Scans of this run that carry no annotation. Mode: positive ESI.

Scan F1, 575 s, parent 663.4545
strong (>30%): 327.077 439.208 495.264 551.325 607.397 608.398 663.453
medium (5-30%): 97.072 307.108 383.148 440.189 448.286 496.270 552.343

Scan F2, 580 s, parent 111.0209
strong (>30%): 88.004 97.010 106.015
medium (5-30%): 89.007 95.069 97.999 100.012 101.011 111.023

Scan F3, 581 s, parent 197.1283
strong (>30%): 197.132
medium (5-30%): 130.940 132.069 153.100 156.054 181.066
weak (<5%): 171.091

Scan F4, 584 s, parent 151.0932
strong (>30%): 82.948 83.061 105.069 108.904 109.076 123.093 124.092 125.069 133.074 135.056

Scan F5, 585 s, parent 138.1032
strong (>30%): 138.101
medium (5-30%): 79.021 97.073 116.976 122.063 122.083

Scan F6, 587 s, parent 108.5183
strong (>30%): 108.082

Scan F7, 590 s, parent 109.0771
strong (>30%): 109.077
medium (5-30%): 97.011

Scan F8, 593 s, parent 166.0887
strong (>30%): 120.082
medium (5-30%): 121.086 124.085 148.087 166.089
weak (<5%): 83.059 107.058 125.089 149.083

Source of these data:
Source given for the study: Homo sapiens
Instrument: maXis
Study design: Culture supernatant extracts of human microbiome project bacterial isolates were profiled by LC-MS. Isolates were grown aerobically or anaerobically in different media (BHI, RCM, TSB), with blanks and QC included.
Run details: medium: tryptic soy broth; material: culture supernatant; method: C18 reverse phase, positive ESI, maXis Impact HD; setting: anaerobic; extract: SPE, 100% methanol elution; strain: Clostridium symbiosum WAL-14163
Data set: HMP cultures full set
MassIVE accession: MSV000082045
